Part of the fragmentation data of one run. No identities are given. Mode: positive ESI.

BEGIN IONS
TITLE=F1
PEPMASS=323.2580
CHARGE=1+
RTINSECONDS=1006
54.9390 12
57.0111 17
66.9351 12
69.0250 27
71.0801 10
81.0281 25
83.1110 29
85.0090 11
93.0850 10
95.0851 34
97.0601 26
107.1170 8
109.1370 28
121.0580 19
123.1190 16
133.1580 7
134.9940 16
137.0930 10
267.1440 9
287.2321 8
305.2720 14
323.2600 100
END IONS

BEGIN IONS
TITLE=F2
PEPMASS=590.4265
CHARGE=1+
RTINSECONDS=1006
71.1011 21
85.1190 18
88.0990 17
89.0810 89
90.0871 14
110.9620 15
121.0550 28
133.0040 69
159.0261 21
165.0280 19
184.1340 17
185.0221 24
247.2030 31
291.2630 77
299.3231 19
381.2771 45
427.2881 100
447.2020 26
453.3881 61
455.3941 16
572.4620 27
573.3541 26
END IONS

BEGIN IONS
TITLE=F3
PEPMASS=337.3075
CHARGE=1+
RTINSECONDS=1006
54.9631 29
56.9431 44
69.0411 56
81.0711 100
83.0691 55
93.0870 24
97.1131 46
107.1161 25
109.1100 75
111.1380 20
121.1271 33
123.0981 49
133.1001 20
135.1080 19
137.1761 22
147.0771 15
149.0791 23
161.1040 15
163.1030 19
175.1570 15
245.2021 26
263.2401 59
END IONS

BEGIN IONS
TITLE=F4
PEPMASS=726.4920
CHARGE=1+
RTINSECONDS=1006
86.0640 4
183.9951 100
550.3071 6
692.5980 11
END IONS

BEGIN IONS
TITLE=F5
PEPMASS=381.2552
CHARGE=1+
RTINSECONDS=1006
67.0620 40
69.0731 79
79.0900 6
93.1171 15
95.1141 100
97.1141 73
109.1411 60
111.1190 30
117.1230 5
121.1111 43
125.1200 7
135.1190 39
137.1741 10
139.1140 6
149.1210 23
151.1490 9
163.1060 11
165.1261 9
177.2070 7
247.2731 20
265.2090 58
325.1941 15
END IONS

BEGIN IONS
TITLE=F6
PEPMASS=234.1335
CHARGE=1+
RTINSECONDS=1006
54.9570 13
56.9671 13
83.0020 19
85.0760 7
88.9570 9
93.0761 11
99.0150 9
101.0930 10
108.9891 4
111.0790 70
127.0091 5
128.9740 14
136.0311 5
146.9980 7
154.9710 91
173.0280 81
177.9191 5
192.1701 11
198.9630 13
205.9611 7
216.1520 8
217.0230 100
END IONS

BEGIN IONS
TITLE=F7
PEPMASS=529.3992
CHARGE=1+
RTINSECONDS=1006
184.0150 100
511.4690 18
END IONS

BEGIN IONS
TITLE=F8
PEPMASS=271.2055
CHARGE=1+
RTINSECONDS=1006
56.9791 100
58.0120 21
68.9810 15
71.0360 35
80.9680 15
85.0521 25
95.0810 16
109.1271 34
147.0950 98
155.0950 26
159.0251 57
161.1020 15
173.1571 22
189.0961 22
197.1171 26
199.1040 13
201.0860 19
211.1611 28
215.1270 31
228.9560 21
229.2760 26
253.1310 25
END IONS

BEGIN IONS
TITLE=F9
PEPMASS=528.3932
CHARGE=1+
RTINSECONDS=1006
86.1190 6
104.1301 82
184.0670 100
469.2210 8
510.3510 18
END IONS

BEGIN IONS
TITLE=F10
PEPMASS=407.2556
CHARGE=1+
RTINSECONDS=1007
57.0121 8
71.0571 8
85.0900 5
127.0331 92
127.9690 13
164.9691 100
166.0070 35
183.0201 18
184.0080 7
END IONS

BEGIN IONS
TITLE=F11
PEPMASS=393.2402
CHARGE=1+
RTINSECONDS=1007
57.0260 4
68.9451 3
71.0000 3
81.0840 5
82.9560 6
95.1010 9
97.0630 3
109.0690 7
111.1500 4
123.0970 10
135.0040 3
137.1650 3
149.0300 6
163.0771 3
169.0890 3
281.1741 6
319.1810 3
333.2390 5
337.1850 42
365.2120 3
375.2800 7
393.2420 100
END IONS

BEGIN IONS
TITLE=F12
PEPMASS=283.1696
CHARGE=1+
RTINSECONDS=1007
43.0290 7
55.0510 34
67.0731 13
105.1370 13
111.1391 24
123.1251 10
125.1420 14
133.1351 40
135.1631 32
139.1680 13
142.1190 100
147.1270 82
149.1470 26
153.1290 9
157.0760 6
163.1411 22
167.1360 6
175.1120 57
177.1640 13
191.1620 7
247.2030 17
265.2470 8
END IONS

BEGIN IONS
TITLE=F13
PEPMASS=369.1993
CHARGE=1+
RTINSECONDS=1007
57.0780 9
73.0090 6
91.0580 6
149.0240 96
163.9860 6
164.9731 5
167.0350 83
225.1080 9
257.1130 6
281.0641 20
282.9770 4
298.9750 100
313.1711 59
327.0710 33
END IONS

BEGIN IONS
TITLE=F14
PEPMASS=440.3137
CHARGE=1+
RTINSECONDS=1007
56.9280 4
61.8950 10
85.0820 4
283.2700 25
300.3720 16
340.3550 100
380.2341 6
384.3740 5
END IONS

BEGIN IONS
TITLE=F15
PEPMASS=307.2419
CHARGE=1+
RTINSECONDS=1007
57.0061 100
69.1020 6
81.0510 19
83.0530 7
95.0001 23
107.1260 6
109.1210 19
119.0990 7
121.0361 13
123.1150 12
133.0610 6
135.0270 6
137.1620 7
145.0851 77
149.1080 7
151.1490 6
195.1730 26
201.1370 65
247.1370 7
251.1800 45
265.1960 5
289.1930 9
END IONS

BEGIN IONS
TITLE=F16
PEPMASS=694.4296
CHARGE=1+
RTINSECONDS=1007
184.1351 100
185.1040 18
270.3130 7
END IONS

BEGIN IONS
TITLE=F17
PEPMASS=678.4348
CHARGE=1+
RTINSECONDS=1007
86.1200 4
184.0840 100
185.0650 13
186.0891 7
END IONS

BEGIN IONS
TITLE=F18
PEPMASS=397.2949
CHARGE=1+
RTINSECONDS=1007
57.0341 41
66.9871 100
69.0120 24
71.0290 43
81.0930 28
83.0460 30
85.1131 61
95.0301 57
97.0950 33
99.0110 14
109.0061 34
111.1410 22
113.1330 41
119.1010 58
121.1330 22
133.0680 44
135.1330 13
137.0660 18
149.1200 14
175.0550 16
341.2141 24
361.2750 69
END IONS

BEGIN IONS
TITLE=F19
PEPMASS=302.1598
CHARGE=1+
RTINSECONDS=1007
54.9310 12
57.0280 15
71.0050 10
81.0520 7
84.9731 9
95.1280 13
99.0311 100
101.9960 53
104.9330 7
107.1330 8
109.1480 9
121.1301 6
123.0910 23
133.0940 6
141.0551 6
145.1140 7
162.0360 8
163.0861 9
202.1440 19
213.1280 18
284.2880 9
302.1620 96
END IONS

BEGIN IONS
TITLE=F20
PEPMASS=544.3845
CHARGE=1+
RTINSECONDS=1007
66.9970 12
85.0570 9
86.0721 11
89.0500 8
95.1140 6
104.1180 100
105.0311 19
112.9790 10
123.0210 6
133.0990 6
146.9631 5
159.1410 5
165.0341 5
184.0531 99
185.1150 24
299.1660 21
300.1400 30
397.2510 28
398.3141 98
485.2531 5
486.3240 43
527.4891 28
END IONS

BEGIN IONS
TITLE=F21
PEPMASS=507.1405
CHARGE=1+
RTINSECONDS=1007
60.0620 14
97.1360 6
104.9570 6
123.0650 33
124.1320 7
124.9910 19
184.0901 100
286.2650 17
412.1390 4
490.3441 14
END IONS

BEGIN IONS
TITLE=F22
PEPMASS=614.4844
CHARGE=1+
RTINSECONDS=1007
71.1031 7
72.8941 5
85.0350 13
87.0921 8
89.0930 88
101.0980 5
114.0670 21
133.0750 100
157.1780 6
166.0990 6
177.1350 19
221.2081 6
255.1630 6
270.2220 11
270.8700 4
272.2430 13
327.1481 6
415.1771 23
423.3220 5
424.9711 6
426.4740 4
543.3860 5
END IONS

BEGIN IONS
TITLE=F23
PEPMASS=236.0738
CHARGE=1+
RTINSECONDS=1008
55.9381 11
57.0191 50
58.0510 21
59.0300 8
76.9500 15
103.9840 11
104.9390 11
107.0241 4
141.0231 62
178.9250 11
180.0880 37
219.0280 100
END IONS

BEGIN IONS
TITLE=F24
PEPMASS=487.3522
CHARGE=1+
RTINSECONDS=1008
62.0141 8
74.0040 9
83.0340 5
87.9980 4
119.1080 12
135.0860 5
273.2280 5
327.0170 4
346.2250 12
347.2881 100
END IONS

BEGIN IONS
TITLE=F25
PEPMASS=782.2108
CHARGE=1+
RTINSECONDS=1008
81.0560 6
84.1160 7
95.0040 6
109.1050 5
135.0580 5
149.1620 5
159.0361 4
184.0441 100
202.2101 7
216.0880 15
246.1591 5
284.3181 5
298.1410 4
304.0041 5
311.2411 4
324.1130 6
325.6851 6
391.7881 7
574.4061 7
575.0090 6
618.4250 5
675.0001 6
END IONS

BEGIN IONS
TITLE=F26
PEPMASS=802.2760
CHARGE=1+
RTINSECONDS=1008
81.0110 7
95.0640 8
109.1170 9
123.0120 7
182.1420 8
210.1700 6
228.1430 11
280.2310 7
281.2350 9
288.1130 8
306.1610 19
324.2690 100
END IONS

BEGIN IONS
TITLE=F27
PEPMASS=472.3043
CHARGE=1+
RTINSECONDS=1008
56.9790 8
84.0351 6
95.1281 4
107.0760 8
109.0540 4
135.0440 4
163.0850 12
184.0210 4
202.0960 11
285.1530 12
286.3420 12
311.0330 12
332.3460 32
385.3021 7
389.2461 100
395.3680 6
399.2841 5
417.2491 14
445.3410 6
455.3500 15
END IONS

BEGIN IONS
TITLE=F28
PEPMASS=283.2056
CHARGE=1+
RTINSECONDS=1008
55.0140 18
57.0220 22
67.0331 5
69.0800 21
83.1060 18
88.1021 36
93.1251 7
107.0891 8
109.1500 7
121.1311 21
125.0571 6
133.1250 6
135.1761 11
139.1030 4
142.0930 100
147.0981 12
149.1250 9
163.1080 7
175.1190 9
177.2050 5
247.2251 6
END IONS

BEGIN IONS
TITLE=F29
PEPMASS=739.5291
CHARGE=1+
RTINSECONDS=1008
139.0921 4
150.1240 4
184.1241 100
185.0660 25
219.1160 13
239.0981 6
365.4241 6
479.4680 6
526.2410 6
534.4690 4
551.3350 7
556.3641 5
592.1890 4
609.5340 5
721.0391 7
721.6080 6
END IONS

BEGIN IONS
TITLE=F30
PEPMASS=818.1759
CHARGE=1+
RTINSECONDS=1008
81.1040 47
95.0320 18
109.0920 28
123.1340 29
124.9660 20
182.0891 18
184.0600 17
196.1470 84
209.0140 16
240.1700 21
246.1830 16
250.0830 58
261.2120 17
279.1100 34
296.2881 73
304.3550 27
322.2340 100
419.4040 17
492.2761 36
565.3101 18
782.3520 23
800.4241 46
END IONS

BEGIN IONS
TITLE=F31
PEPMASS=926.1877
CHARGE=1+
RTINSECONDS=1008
165.0190 6
184.0370 16
195.0171 11
254.7940 8
270.0171 7
332.1730 6
336.9061 35
337.2660 11
387.0970 10
393.0251 100
396.6610 7
492.5490 10
626.4371 9
639.5210 6
648.4391 7
722.8560 8
732.0901 8
742.5051 6
794.2271 8
852.9210 13
855.1780 7
909.1600 7
END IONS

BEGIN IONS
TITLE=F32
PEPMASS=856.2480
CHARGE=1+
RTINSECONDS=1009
184.0970 100
187.0660 32
263.0891 54
288.1550 38
335.0150 42
365.0890 38
399.2700 57
500.1210 54
534.1780 42
598.1940 52
650.2150 33
698.3870 43
726.1011 67
727.9490 45
740.5140 49
742.3251 33
756.3410 38
768.2021 41
782.0570 40
796.6151 43
810.1990 58
812.3450 40
END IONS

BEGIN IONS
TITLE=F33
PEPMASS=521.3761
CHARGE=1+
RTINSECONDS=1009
104.1141 17
105.1281 4
159.0381 53
160.0930 38
161.0150 38
162.0811 11
184.1200 24
185.0851 7
266.2480 7
267.2470 5
381.3350 9
382.4010 52
383.3830 41
384.3541 100
444.3460 4
503.3720 5
END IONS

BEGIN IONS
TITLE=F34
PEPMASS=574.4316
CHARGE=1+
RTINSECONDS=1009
74.0751 100
159.0721 13
381.3600 18
411.3560 6
END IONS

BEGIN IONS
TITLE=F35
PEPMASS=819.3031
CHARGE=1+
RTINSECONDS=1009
87.1200 11
95.1160 15
104.0260 11
109.0250 11
123.0980 13
161.0360 11
183.0600 25
184.0621 82
185.0680 15
193.2180 16
210.0920 12
228.0830 25
263.0450 21
279.1591 14
280.3141 24
306.3681 37
307.0991 27
324.2480 32
325.3470 100
520.1410 11
635.3120 10
784.3000 15
END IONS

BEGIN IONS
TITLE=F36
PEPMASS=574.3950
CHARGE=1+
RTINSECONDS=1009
74.0411 100
75.0281 16
159.0600 19
381.2540 10
382.2891 15
412.3620 4
END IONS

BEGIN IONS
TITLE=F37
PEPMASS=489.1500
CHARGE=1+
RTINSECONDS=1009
74.0901 17
94.9900 17
105.0250 100
119.0851 16
123.0431 63
149.0331 18
286.2950 31
303.1631 10
347.1510 14
348.3610 35
359.1081 11
377.1390 17
400.7810 27
401.2160 24
411.1540 83
418.9820 40
429.0531 10
429.4420 18
433.2600 50
443.3161 12
471.3791 17
472.3160 12
END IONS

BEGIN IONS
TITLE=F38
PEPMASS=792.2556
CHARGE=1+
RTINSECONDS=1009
81.1141 11
82.9921 7
95.0910 10
96.9840 8
111.0180 4
123.0350 4
168.0021 4
175.0731 5
184.0130 17
226.2550 15
236.0741 6
250.2141 15
252.2041 100
253.1911 4
254.1850 8
259.9670 4
260.2780 8
270.2560 59
278.2120 30
296.2641 12
490.0700 7
END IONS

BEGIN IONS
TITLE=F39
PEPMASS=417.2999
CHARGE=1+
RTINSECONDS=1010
56.9431 16
68.9950 32
71.0400 14
73.0700 7
81.0691 5
95.0460 9
97.1100 7
109.0190 8
119.0721 100
120.1150 65
121.1320 20
123.0890 7
135.1260 7
149.0190 71
202.0761 5
233.0620 10
284.2830 10
339.1750 6
340.2380 6
361.0951 5
371.0851 5
399.2680 19
END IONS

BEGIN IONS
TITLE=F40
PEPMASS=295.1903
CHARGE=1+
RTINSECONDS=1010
57.0261 10
73.0171 21
85.0770 5
91.0151 24
95.1161 6
109.1080 4
225.0190 100
227.0461 16
277.3110 4
END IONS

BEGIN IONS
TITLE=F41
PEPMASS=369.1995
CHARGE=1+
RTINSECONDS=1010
106.0670 23
149.0150 14
150.0090 10
167.0051 15
168.0081 8
282.1041 5
299.1140 8
300.0990 20
308.2740 100
314.1270 4
END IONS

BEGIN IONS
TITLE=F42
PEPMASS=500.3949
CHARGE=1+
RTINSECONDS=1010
56.9291 32
70.9510 28
73.9891 54
85.0700 24
89.0670 91
97.1070 18
102.0390 16
104.0921 15
121.0370 44
133.0080 100
165.0230 60
177.0911 14
183.9721 20
203.0331 19
209.0580 24
306.3450 15
315.0610 66
315.3751 62
333.1750 26
357.3410 32
457.3441 19
483.2180 25
END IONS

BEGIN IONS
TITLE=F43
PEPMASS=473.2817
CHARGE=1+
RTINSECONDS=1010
57.0210 16
81.0850 13
85.0670 16
123.1541 38
143.0480 13
183.9360 13
202.0691 26
284.0790 12
284.7101 16
285.1020 13
286.3400 14
287.2410 30
332.2870 17
361.2040 12
384.8951 11
389.2300 100
395.3450 41
399.0130 12
410.2420 18
417.1411 32
445.7401 28
455.3400 34
END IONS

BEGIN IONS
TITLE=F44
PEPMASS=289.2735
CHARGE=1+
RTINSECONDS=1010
57.0121 100
68.9100 33
71.0140 69
80.9880 39
89.0460 41
95.1091 38
99.0540 77
107.0451 33
109.0421 33
121.0790 37
123.0631 28
133.0640 23
134.9731 25
136.9450 26
146.9671 27
149.1530 38
160.9971 23
177.0460 26
229.0330 24
232.9901 26
243.0941 31
271.1650 58
END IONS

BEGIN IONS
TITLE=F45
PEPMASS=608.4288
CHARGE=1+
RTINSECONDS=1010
123.0891 6
184.0780 100
364.3230 27
463.3290 9
467.4030 29
523.3680 35
END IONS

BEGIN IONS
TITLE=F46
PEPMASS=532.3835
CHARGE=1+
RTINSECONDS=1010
104.0741 31
105.0100 14
119.0170 26
143.0180 12
148.9670 34
159.0700 83
159.9351 33
167.0210 17
184.0441 12
202.1071 17
221.0901 53
224.9321 70
239.0850 100
254.9040 13
299.0890 40
381.2690 19
382.3450 95
473.2541 18
474.3460 20
477.2000 12
497.4590 13
515.3801 20
END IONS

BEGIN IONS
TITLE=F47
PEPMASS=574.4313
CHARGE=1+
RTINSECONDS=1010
74.0090 100
75.0490 15
159.0240 15
160.0250 5
381.3380 7
382.3240 11
END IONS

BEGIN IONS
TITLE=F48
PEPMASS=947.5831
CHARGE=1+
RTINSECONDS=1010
175.8780 12
180.9531 15
196.9591 15
280.0190 12
284.2570 12
311.0790 15
342.3580 14
364.9920 15
391.2020 20
403.3021 23
463.1780 28
463.4960 15
491.3080 17
513.2560 18
523.3080 100
523.6971 81
570.4180 15
722.4370 12
769.6570 14
771.5110 14
775.1650 15
829.2250 15
END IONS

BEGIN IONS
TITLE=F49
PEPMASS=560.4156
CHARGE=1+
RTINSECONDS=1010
59.9610 100
60.9820 14
158.9991 17
381.2591 12
393.0750 13
543.4800 6
END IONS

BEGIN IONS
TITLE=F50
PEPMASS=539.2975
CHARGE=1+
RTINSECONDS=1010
90.0660 17
133.0721 100
134.0531 29
177.0981 23
178.0570 11
221.1200 5
239.1570 4
283.1890 4
327.2331 45
328.2591 44
END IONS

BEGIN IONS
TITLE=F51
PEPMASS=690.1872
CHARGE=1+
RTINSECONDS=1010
66.9740 9
69.0220 5
81.0240 22
83.0221 11
95.0560 100
97.9511 7
100.1260 5
109.1291 29
151.1360 18
184.1100 82
186.0980 5
194.1781 50
212.2020 58
226.1620 6
230.0451 6
END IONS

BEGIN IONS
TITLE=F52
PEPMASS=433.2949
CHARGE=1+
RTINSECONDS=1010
56.9980 17
69.0650 7
70.9990 26
81.1020 6
83.0001 5
85.0331 21
95.0251 6
97.1210 6
109.0610 8
118.9670 100
120.0340 53
123.0711 21
129.0430 6
135.0170 43
136.0990 18
141.0421 90
148.9621 35
247.1740 9
377.1310 10
397.3280 6
415.3670 27
415.9920 10
END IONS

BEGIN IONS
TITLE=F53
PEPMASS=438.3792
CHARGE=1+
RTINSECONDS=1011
57.0150 15
70.9800 17
83.0470 5
88.9790 89
95.1301 8
111.0301 5
123.0650 5
133.0320 93
151.0670 7
177.0930 15
184.1400 8
195.0290 7
239.1960 100
284.2591 31
338.4060 6
364.3181 13
378.2130 8
382.4680 7
420.2191 19
421.7340 6
END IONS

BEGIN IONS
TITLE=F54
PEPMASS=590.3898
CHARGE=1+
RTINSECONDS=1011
60.9800 8
70.9731 6
85.0800 5
88.0561 91
89.0580 50
90.0411 61
115.0401 7
121.1120 7
133.0301 15
158.9710 15
164.9901 7
184.0030 4
231.0990 100
265.2150 11
291.2850 14
381.2401 72
427.3251 11
441.2900 10
453.3420 34
END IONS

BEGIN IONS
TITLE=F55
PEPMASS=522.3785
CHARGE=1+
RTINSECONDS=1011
86.0790 5
159.0361 7
160.0630 6
161.1060 7
184.0661 100
286.2660 50
383.2780 6
385.3430 7
504.4051 15
END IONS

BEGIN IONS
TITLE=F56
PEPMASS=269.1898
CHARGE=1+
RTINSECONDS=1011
54.9800 32
57.0120 18
68.9990 18
71.0430 7
81.0220 10
83.1011 8
85.1100 6
95.0500 9
97.0880 14
99.0711 100
107.1401 4
109.0770 10
111.0571 7
123.0430 5
134.9870 5
137.1650 5
149.0060 4
159.1050 4
195.2030 6
213.0240 9
227.0910 5
251.1360 9
END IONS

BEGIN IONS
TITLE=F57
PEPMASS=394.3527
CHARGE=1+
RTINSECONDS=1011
57.0030 35
71.0740 33
83.0851 13
85.0180 42
89.0331 96
96.9751 8
106.9560 13
112.9181 25
123.0771 15
133.1151 70
149.1240 9
150.9490 21
152.0610 11
168.9241 51
169.9721 20
177.0010 12
195.1231 100
270.1390 9
337.0800 8
338.0990 8
376.3170 12
377.2801 22
END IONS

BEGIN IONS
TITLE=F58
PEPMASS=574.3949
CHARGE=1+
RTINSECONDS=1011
74.0630 100
75.0420 23
76.0480 56
104.0440 10
159.0300 19
159.9630 9
184.0870 9
184.9971 4
229.0831 9
362.3400 4
382.2971 6
383.2460 10
413.1741 5
558.4600 5
END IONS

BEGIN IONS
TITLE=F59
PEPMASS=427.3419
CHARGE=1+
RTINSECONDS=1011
57.0300 11
71.0210 16
81.0751 4
97.0700 4
121.1330 13
139.0880 32
185.1120 29
203.1380 100
END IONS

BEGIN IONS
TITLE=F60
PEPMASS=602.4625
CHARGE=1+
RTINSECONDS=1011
85.0950 14
102.0871 100
103.0991 43
159.1380 5
381.1430 5
441.2401 5
END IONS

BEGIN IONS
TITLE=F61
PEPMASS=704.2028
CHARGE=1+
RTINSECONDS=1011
69.0471 10
81.0650 19
82.0541 6
83.0890 32
84.1200 11
84.9490 4
95.0811 42
96.0860 21
97.0541 14
101.0870 7
110.1251 17
123.1280 17
165.1310 23
166.1581 16
183.0810 7
184.0150 33
209.2021 6
225.8190 7
226.1971 95
227.2061 100
228.1781 4
523.2410 13
END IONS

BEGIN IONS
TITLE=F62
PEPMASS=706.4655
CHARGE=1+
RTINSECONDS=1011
112.0960 6
123.0971 13
184.0450 100
185.0560 19
210.1181 5
211.2230 6
283.3140 7
340.3481 49
451.4140 9
END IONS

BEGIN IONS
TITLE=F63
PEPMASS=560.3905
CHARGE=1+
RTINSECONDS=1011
59.9600 100
60.9641 13
159.0320 24
381.2390 17
393.1081 8
END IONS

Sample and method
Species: Homo sapiens
MS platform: Orbitrap Eclipse
Sample: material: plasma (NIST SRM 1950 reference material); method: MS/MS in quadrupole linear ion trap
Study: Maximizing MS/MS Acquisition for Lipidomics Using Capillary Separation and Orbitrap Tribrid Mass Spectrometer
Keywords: lipidomics, nanoLC, tribrid instrument
